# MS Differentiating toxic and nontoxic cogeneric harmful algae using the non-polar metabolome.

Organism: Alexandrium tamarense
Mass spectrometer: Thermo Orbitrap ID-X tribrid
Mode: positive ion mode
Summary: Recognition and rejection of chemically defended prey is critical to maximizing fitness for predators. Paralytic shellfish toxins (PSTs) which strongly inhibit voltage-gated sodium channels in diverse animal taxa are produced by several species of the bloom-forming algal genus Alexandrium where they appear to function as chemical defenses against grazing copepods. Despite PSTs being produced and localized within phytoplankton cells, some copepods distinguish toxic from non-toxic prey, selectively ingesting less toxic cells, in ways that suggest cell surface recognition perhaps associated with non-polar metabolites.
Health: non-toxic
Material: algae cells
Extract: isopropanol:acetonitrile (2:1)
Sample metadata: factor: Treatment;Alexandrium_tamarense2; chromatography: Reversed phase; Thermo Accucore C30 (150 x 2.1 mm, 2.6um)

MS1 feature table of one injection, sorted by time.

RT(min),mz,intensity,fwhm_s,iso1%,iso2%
7.40,1036.833,1.6e6,7,81,33
7.40,1405.122,1.5e6,6,96,52
7.40,971.710,1.5e6,3,81,29
7.40,1050.849,1.2e6,7,76,32
7.40,846.718,8.5e5,4,70,-
7.41,993.774,4.2e6,3,-,-
7.41,1042.786,3.7e6,4,69,28
7.41,845.663,3.0e6,4,60,21
7.41,868.739,2.2e6,4,64,-
7.41,978.755,1.7e6,4,82,36
7.42,918.755,4.2e6,3,82,36
7.42,932.771,6.2e5,5,-,-
7.42,1718.352,5.9e5,3,89,63
7.43,946.786,1.4e6,3,63,-
7.43,810.734,1.2e6,4,62,-
7.43,888.766,1.2e6,8,64,-
7.43,897.838,9.2e5,3,55,-
7.43,1713.397,8.5e5,4,164,91
7.44,712.645,4.6e6,4,43,-
7.44,776.677,2.2e6,4,57,-
7.44,1763.412,2.1e6,3,98,63
7.44,1431.138,1.0e6,4,114,49
7.44,1737.397,8.0e5,4,96,88
7.44,796.739,7.3e5,4,-,-
7.44,868.720,6.7e5,8,43,-
7.44,931.750,6.7e5,4,-,-
7.44,1818.383,6.5e5,3,91,72
7.45,1813.428,1.5e6,3,121,91
7.45,1787.413,1.1e6,3,107,-
7.45,1377.384,9.5e5,4,115,-
7.45,670.635,9.2e5,4,-,-
7.45,1768.367,6.1e5,5,138,81
7.45,1468.062,5.7e5,4,77,-
7.45,826.692,4.5e6,4,47,13
7.45,945.694,3.5e6,4,68,21
7.45,852.708,3.3e6,5,54,20
7.45,928.739,3.3e6,5,-,-
7.45,998.817,3.2e6,4,85,-
7.45,938.781,2.7e6,6,63,-
7.45,972.802,2.0e6,3,71,-
7.45,782.724,1.3e6,4,52,-
7.45,1069.735,1.1e6,3,59,-
7.45,896.770,9.5e5,6,83,-
7.45,1001.781,7.7e5,4,61,-
7.45,977.827,6.9e5,5,-,-
7.45,930.746,6.5e5,9,-,-
7.45,951.764,6.3e5,7,-,-
7.45,950.760,5.8e5,4,-,-
7.46,958.786,1.7e6,3,77,-
7.46,893.663,9.8e5,3,-,-
7.46,892.797,9.7e5,4,63,-
7.46,867.785,8.5e5,4,-,-
7.46,1494.077,6.8e5,3,81,-
7.46,714.652,6.7e5,4,-,-
7.47,1018.786,3.1e6,4,60,23
7.47,969.774,1.3e6,5,37,-
7.48,1068.802,4.1e6,3,77,34
7.48,898.786,1.6e6,4,87,23
7.48,810.698,9.1e5,3,55,-
7.49,786.734,3.9e6,3,51,15
7.49,1544.094,2.9e6,3,103,56
7.49,884.771,2.7e6,4,63,17
7.49,819.648,1.6e6,4,62,-
7.49,815.547,1.4e6,3,66,-
7.49,1431.000,1.3e6,4,105,63
7.49,808.739,1.0e6,3,73,-
7.49,792.687,7.9e5,4,48,-
7.49,1450.177,7.8e5,3,-,-
7.49,836.713,7.2e5,4,67,-
7.49,842.724,7.2e5,3,75,-
7.49,1409.940,6.2e5,3,85,-
7.50,764.677,2.7e6,4,58,12
7.50,1062.849,2.7e6,3,71,31
7.50,873.839,2.6e6,4,53,16
7.50,887.854,2.2e6,3,75,16
7.50,940.797,1.8e6,4,67,23
7.50,997.726,1.6e6,4,65,-
7.50,1076.864,1.4e6,3,80,29
7.50,950.802,1.2e6,3,68,23
7.50,1020.802,7.3e5,2,86,-
7.50,822.755,7.1e5,4,54,-
7.51,912.766,3.2e6,4,63,15
7.51,734.588,1.1e6,3,50,-
7.51,1020.880,8.0e5,4,72,-
7.51,1419.138,5.8e5,3,87,41
7.52,1591.175,1.3e6,5,114,78
7.52,1419.050,5.7e5,3,-,-
7.53,937.870,4.7e6,3,70,26
7.53,897.694,2.0e6,4,72,24
7.53,920.770,1.4e6,4,-,-
7.54,962.817,4.5e6,3,74,25
7.54,878.723,3.3e6,4,58,17
7.54,976.833,2.8e6,3,72,22
7.54,970.786,1.5e6,7,68,-
7.54,895.749,1.4e6,4,53,-
7.54,1765.428,1.3e6,3,128,79
7.54,922.786,9.8e5,3,-,-
7.54,1770.384,6.1e5,5,114,105
7.55,1012.833,4.4e6,7,78,30
7.55,945.764,3.6e6,4,-,-
7.55,864.766,2.9e6,5,58,-
7.55,1026.849,2.8e6,7,89,-
7.55,1444.062,2.7e6,4,91,47
7.55,929.742,2.3e6,4,-,-
7.55,948.713,1.9e6,7,-,-
7.55,890.781,1.5e6,4,56,-
7.55,1791.443,1.1e6,3,126,63
7.55,1841.460,8.1e5,4,120,-
7.55,1228.969,6.4e5,4,75,43
7.56,818.722,2.7e6,2,-,-
7.56,1815.444,9.8e5,3,144,-
7.56,1639.381,7.4e5,4,123,84
7.56,1451.402,6.4e5,4,141,-
7.56,1291.406,6.0e5,3,53,-
7.56,1470.077,2.2e6,5,90,50
7.56,1689.398,1.7e6,3,121,66
7.56,1044.802,1.2e6,3,73,25
7.56,1715.412,9.9e5,8,109,-
7.56,934.844,9.8e5,4,62,-
7.56,980.770,9.3e5,5,75,-
7.56,931.758,6.1e5,6,-,-
7.57,1094.817,4.1e6,4,78,35
7.57,846.755,1.4e6,3,50,-
7.57,1563.351,1.3e6,3,112,57
7.57,848.734,1.0e6,4,85,-
7.57,1663.382,7.8e5,4,108,-
7.57,839.753,7.7e5,6,-,-
7.57,1739.413,7.7e5,5,129,103
7.58,818.724,4.1e6,3,60,19
7.58,884.771,2.4e6,4,48,27
7.58,904.739,2.4e6,4,62,15
7.58,1613.366,1.7e6,3,84,52
7.58,898.786,1.6e6,6,66,-
7.58,1568.306,7.8e5,3,101,53
7.58,1694.352,6.6e5,3,123,91
7.59,954.755,1.7e6,6,53,-
7.59,819.648,1.2e6,4,59,-
7.59,1618.322,7.6e5,3,114,76
7.59,1587.351,6.9e5,3,73,-
7.60,802.692,1.6e6,4,53,-
7.60,869.743,1.6e6,4,24,45
7.60,726.661,1.5e6,4,51,-
7.60,898.750,9.3e5,4,68,-
7.60,904.760,6.0e5,4,41,-
7.61,812.734,1.6e6,6,58,-
7.61,1407.138,1.3e6,4,110,51
7.61,995.789,1.2e6,3,-,-
7.61,828.708,1.1e6,12,77,-
7.61,752.677,9.4e5,4,51,-
7.62,1433.153,4.5e6,4,113,50
7.62,1520.093,1.2e6,4,99,70
7.62,838.765,5.7e5,2,-,-
7.63,1459.169,2.3e6,4,115,63
7.63,866.781,1.8e6,4,56,-
7.63,900.744,1.7e6,3,57,-
7.63,900.801,1.2e6,3,-,-
7.64,736.718,3.9e6,4,50,15
7.64,823.823,3.0e6,4,57,18
7.64,920.771,2.4e6,4,-,-
7.64,921.774,2.3e6,4,-,-
7.64,1767.443,1.1e6,3,130,-
7.64,1793.455,6.8e5,3,-,-
7.64,1772.399,6.6e5,3,98,-
7.65,947.710,4.6e6,5,83,31
7.65,973.725,2.8e6,4,61,-
7.65,1052.864,2.6e6,4,81,-
7.65,1489.216,2.5e6,4,118,55
7.65,1818.463,2.4e6,2,47,-
7.65,837.839,2.4e6,3,60,15
7.65,1515.232,1.7e6,3,124,43
7.65,1817.460,1.2e6,3,-,-
7.65,997.805,1.1e6,4,68,-
7.65,1843.476,9.0e5,3,144,64
7.65,1894.494,8.9e5,3,65,34
7.66,1038.849,4.1e6,4,75,29
7.66,1458.077,2.0e6,4,84,45
7.66,948.801,7.5e5,4,91,-
7.66,1867.476,6.0e5,2,141,-
7.67,1070.817,2.8e6,4,77,39
7.67,1496.093,1.8e6,4,109,59
7.67,772.649,1.3e6,4,47,-
7.67,1020.802,1.0e6,4,-,-
7.67,1120.833,1.2e6,3,84,37
7.67,930.755,8.5e5,10,-,-
7.67,879.727,8.5e5,3,-,-
7.67,1742.432,6.7e5,6,-,-
7.67,963.684,6.3e5,5,-,-
7.68,854.724,1.5e6,10,54,16
7.68,1484.093,1.2e6,4,95,53
7.68,778.692,1.1e6,5,47,22
7.69,821.663,5.0e6,3,69,16
7.69,926.817,4.0e6,8,67,21
7.69,1498.410,3.3e6,4,-,-
7.69,847.679,3.2e6,4,53,18
7.69,890.781,1.8e6,3,43,-
7.69,845.733,1.5e6,8,-,-
7.69,1615.382,7.8e5,2,103,61
7.69,889.870,6.7e5,4,-,-
7.69,1647.356,6.7e5,2,-,-
7.69,1621.341,5.9e5,2,-,-
7.70,788.749,1.7e6,4,51,-
7.70,1546.109,1.6e6,3,83,39
7.70,1038.885,9.7e5,4,82,-
7.70,875.854,9.1e5,4,-,-
7.70,1447.169,7.9e5,6,60,-
7.70,1132.854,7.6e5,6,77,-
7.70,1672.368,6.6e5,2,80,-
7.71,873.694,3.5e6,5,-,-
7.71,1572.124,2.6e6,3,116,60
7.71,1667.412,1.1e6,5,147,98
7.71,1459.031,1.0e6,3,96,-
7.71,1743.443,9.0e5,6,169,93
7.71,875.701,8.9e5,7,-,-
7.71,1694.430,7.4e5,4,-,-
7.71,1723.387,7.2e5,6,-,-
7.72,896.771,2.8e6,5,75,-
7.72,752.692,1.7e6,5,54,-
7.72,1717.428,1.7e6,4,108,79
7.72,972.801,1.3e6,4,61,-
7.72,1794.463,7.7e5,5,116,-
7.72,872.771,6.6e5,5,72,-
7.73,940.797,1.4e6,4,75,-
7.73,766.708,1.1e6,4,62,-
7.73,960.802,9.1e5,5,63,-
7.74,1819.475,4.7e6,4,111,99
7.74,1028.864,3.2e6,5,84,28
7.74,903.764,2.4e6,4,28,-
7.74,804.708,2.0e6,4,69,-
7.74,947.779,1.9e6,4,92,-
7.74,974.817,1.7e6,4,72,-
7.74,949.725,1.3e6,6,69,33
7.74,1641.397,1.2e6,7,150,85
7.74,173.449,1.1e6,8,-,-
7.74,798.718,8.7e5,3,46,-
7.74,682.613,7.9e5,4,-,-
7.74,665.587,7.5e5,4,35,-
7.74,972.837,7.5e5,2,-,-
7.75,824.770,4.4e6,4,57,16
7.75,997.795,4.1e6,4,24,-
7.75,1078.880,3.6e6,4,69,26
7.75,1769.459,3.0e6,4,116,64
7.75,1845.490,1.6e6,4,156,-
7.75,173.448,1.5e6,6,-,-
7.75,1945.522,1.3e6,4,125,98
7.75,1024.833,1.2e6,3,89,-
7.75,880.739,1.1e6,7,-,-
7.75,1591.382,1.0e6,4,80,-
7.75,896.761,1.0e6,7,-,-
7.75,1824.430,9.5e5,6,119,65
7.75,796.739,9.4e5,3,-,-
7.75,1692.417,8.0e5,4,130,-
7.75,956.771,6.9e5,6,92,-
7.75,998.797,6.9e5,4,-,-
7.75,939.684,6.2e5,7,68,-
7.76,1869.491,4.4e6,3,140,-
7.76,902.760,2.5e6,5,-,-
7.76,1895.506,2.1e6,3,134,101
7.76,1919.506,1.9e6,3,118,88
7.76,1022.817,1.2e6,5,93,-
7.76,964.833,1.0e6,5,90,-
7.76,495.441,1.0e6,4,-,-
7.76,881.743,1.0e6,8,-,-
7.76,1021.797,7.6e5,4,-,-
7.76,872.752,7.1e5,5,-,-
7.76,1136.877,6.5e5,4,-,-
7.76,573.488,6.2e5,6,-,-
7.77,836.770,2.8e6,4,55,-
7.77,999.741,1.8e6,6,80,22
7.77,1134.870,1.8e6,7,-,-
7.77,1446.077,1.6e6,4,80,-
7.77,745.632,1.6e6,4,58,-
7.77,850.786,1.1e6,7,-,-
7.77,1874.445,8.2e5,4,101,80
7.78,894.812,9.8e5,5,57,-
7.78,672.596,9.0e5,3,-,-
7.78,989.699,8.6e5,2,-,-
7.78,986.817,6.4e5,5,84,-
7.79,768.699,1.3e6,8,-,-
7.79,851.789,1.0e6,4,-,-
7.79,1435.158,6.2e5,4,127,55
7.79,698.666,1.3e6,4,63,-
7.79,820.738,1.2e6,3,-,-
7.79,762.734,6.3e5,4,-,-
7.80,1135.873,1.6e6,7,-,-
7.80,848.771,8.3e5,3,48,-
7.80,849.838,5.9e5,3,49,-
7.81,1572.429,3.2e6,3,145,-
7.81,926.817,3.1e6,4,68,25
7.81,820.739,2.4e6,3,50,18
7.81,479.392,1.3e6,8,-,-
7.81,1600.440,9.0e5,4,113,75
7.81,1623.356,6.7e5,2,-,-
7.81,1617.398,6.5e5,2,91,-
7.82,797.663,4.5e6,4,59,14
7.82,847.679,3.6e6,3,55,17
7.82,1498.109,1.5e6,6,113,62
7.82,1161.889,1.1e6,7,-,-
7.82,771.648,6.6e5,8,-,-
7.83,871.758,8.5e5,3,44,-
7.84,928.775,3.6e6,3,65,-
7.84,1462.188,8.0e5,4,-,-
7.84,1022.890,7.4e5,4,80,-
7.85,866.781,1.9e6,4,72,-
7.85,856.739,1.6e6,10,59,-
7.85,974.854,7.1e5,3,78,26
7.86,922.777,4.0e6,3,20,-
7.86,1148.864,1.9e6,4,93,35
7.86,990.849,1.5e6,4,-,-
7.86,925.726,1.4e6,3,78,26
7.86,932.770,1.3e6,4,61,22
7.86,413.266,5.9e5,5,26,-
7.87,880.718,3.1e6,3,79,25
7.87,975.741,1.5e6,3,61,29
7.87,1054.880,9.3e5,3,72,35
7.87,1461.185,7.0e5,6,-,-
7.88,849.694,3.2e6,6,60,25
7.88,946.777,2.2e6,3,-,-
7.88,1136.885,2.1e6,7,65,-
7.88,906.755,1.8e6,7,68,-
7.88,892.797,1.7e6,5,71,-
7.88,1040.864,1.6e6,3,76,30
7.88,876.765,1.3e6,6,56,-
7.88,1072.833,8.7e5,6,88,-
7.88,839.653,5.9e5,6,-,-
7.89,872.770,2.1e6,4,-,-
7.89,1160.885,1.2e6,10,-,-
7.89,1650.383,1.2e6,4,81,65
7.90,1701.403,1.6e6,5,67,40
7.90,926.781,1.5e6,4,63,-
7.90,545.457,6.1e5,5,-,-
7.90,1645.428,4.3e6,3,111,-
7.90,874.786,2.4e6,4,62,-
7.90,847.749,2.3e6,5,54,-
7.90,1486.109,1.7e6,6,132,58
7.90,1771.475,1.4e6,6,92,86
7.90,898.767,1.3e6,6,-,-
7.90,900.801,1.0e6,4,62,-
7.90,860.771,8.8e5,3,70,-
7.90,859.750,7.7e5,4,76,-
7.91,899.710,4.0e6,7,67,21
7.91,1745.460,3.3e6,3,123,66
7.91,922.786,2.8e6,3,60,-
7.91,1674.384,1.8e6,4,102,79
7.91,1624.368,1.7e6,4,94,57
7.91,1643.413,1.1e6,3,154,-
7.91,950.817,1.1e6,3,68,-
7.91,573.488,6.4e5,4,-,-
7.92,1719.444,2.7e6,3,138,-
7.92,924.802,2.1e6,2,39,-
7.92,1700.399,1.7e6,4,-,-
7.92,173.448,1.5e6,6,-,-
7.92,840.766,1.4e6,7,71,-
7.92,523.472,1.2e6,4,33,-
7.92,831.727,1.1e6,8,36,-
7.92,1724.400,9.5e5,3,70,-
7.92,1750.415,8.5e5,3,94,66
7.92,1693.428,6.5e5,2,119,-
7.92,910.786,6.4e5,4,64,-
7.93,1475.200,2.6e6,4,113,51
7.93,754.692,1.8e6,5,-,-
7.93,780.708,1.7e6,4,71,19
7.93,1501.216,1.4e6,4,94,74
7.93,1514.461,9.7e5,3,76,-
7.93,1574.161,6.6e5,4,119,-
7.95,1646.447,2.6e6,4,-,-
7.95,998.808,1.9e6,4,-,-
7.95,830.724,1.9e6,4,-,-
7.95,1723.466,1.6e6,6,-,-
7.95,1000.869,1.4e6,4,-,-
7.95,537.445,1.2e6,3,46,-
7.96,764.749,3.9e6,4,53,15
7.96,873.764,3.4e6,8,21,-
7.96,891.885,1.5e6,5,75,25
7.96,899.789,1.4e6,6,-,-
7.96,755.696,1.2e6,4,-,-
7.96,536.438,1.0e6,8,37,-
7.96,1164.908,8.8e5,7,-,-
7.96,1726.412,7.0e5,7,123,106
7.96,935.746,6.2e5,4,95,-
7.96,1038.885,5.8e5,6,77,-
7.97,955.852,4.1e6,8,-,-
7.97,790.765,3.0e6,4,59,17
7.97,877.870,2.7e6,4,49,20
7.97,851.854,2.6e6,4,56,27
7.97,766.650,2.3e6,4,74,20
7.97,865.870,2.1e6,4,54,-
7.97,1174.880,2.0e6,4,80,32
7.97,949.795,1.4e6,4,-,-
7.97,1014.885,8.4e5,4,79,-
7.97,1024.869,6.9e5,4,82,-
7.97,1799.500,6.7e5,4,67,-
7.98,1016.864,2.0e6,4,78,33
7.98,1030.880,1.3e6,5,87,40
7.98,806.724,1.0e6,8,-,-
7.98,1001.873,9.1e5,4,35,-
7.98,974.817,8.6e5,3,79,-
7.98,1041.868,8.1e5,5,-,-
7.98,1186.901,6.5e5,10,-,-
7.99,951.741,1.9e6,4,58,20
7.99,1823.507,1.1e6,3,123,72
